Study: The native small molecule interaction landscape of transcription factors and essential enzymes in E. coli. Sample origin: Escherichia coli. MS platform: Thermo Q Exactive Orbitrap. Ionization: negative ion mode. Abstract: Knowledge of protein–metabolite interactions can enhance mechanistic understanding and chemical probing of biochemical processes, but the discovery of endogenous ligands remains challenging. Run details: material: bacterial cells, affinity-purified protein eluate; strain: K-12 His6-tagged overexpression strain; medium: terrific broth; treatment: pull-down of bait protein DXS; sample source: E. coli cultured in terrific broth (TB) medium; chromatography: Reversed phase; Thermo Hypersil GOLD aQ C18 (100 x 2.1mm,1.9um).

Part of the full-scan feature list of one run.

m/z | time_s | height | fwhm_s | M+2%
174.954 | 469 | 4.7e4 | 31 | -
385.223 | 469 | 4.4e4 | 27 | -
247.118 | 469 | 4.1e4 | 23 | -
364.270 | 470 | 1.1e5 | 15 | -
335.171 | 470 | 1.0e5 | 92 | -
435.260 | 470 | 8.5e4 | 26 | -
359.207 | 470 | 7.3e4 | 35 | -
339.181 | 470 | 7.1e4 | 13 | -
261.189 | 470 | 6.7e4 | 29 | -
399.238 | 470 | 5.7e4 | 20 | -
418.252 | 470 | 5.4e4 | 11 | -
551.177 | 470 | 5.2e4 | 19 | -
375.166 | 470 | 4.6e4 | 14 | -
196.061 | 470 | 4.2e4 | 23 | -
357.246 | 470 | 4.2e4 | 8 | -
245.139 | 470 | 3.9e4 | 8 | -
158.045 | 470 | 3.8e4 | 36 | -
345.246 | 471 | 9.4e4 | 41 | -
305.124 | 471 | 5.9e4 | 58 | -
361.186 | 471 | 5.7e4 | 33 | -
399.202 | 471 | 5.1e4 | 29 | -
247.173 | 471 | 5.0e4 | 29 | -
174.076 | 471 | 4.8e4 | 43 | -
171.084 | 471 | 4.5e4 | 20 | -
163.039 | 471 | 4.3e4 | 17 | -
383.171 | 471 | 4.2e4 | 10 | -
167.037 | 472 | 7.8e4 | 8 | -
475.178 | 472 | 6.9e4 | 37 | -
247.082 | 472 | 6.3e4 | 55 | -
230.945 | 472 | 6.0e4 | 68 | -
244.119 | 472 | 5.5e4 | 52 | -
216.087 | 472 | 5.5e4 | 133 | -
225.025 | 472 | 5.1e4 | 8 | -
231.050 | 472 | 4.9e4 | 25 | -
387.166 | 472 | 4.7e4 | 20 | -
353.160 | 472 | 4.7e4 | 13 | -
339.145 | 472 | 4.7e4 | 14 | -
123.080 | 472 | 4.6e4 | 17 | -
201.039 | 472 | 4.2e4 | 31 | -
717.526 | 472 | 4.0e4 | 7 | -
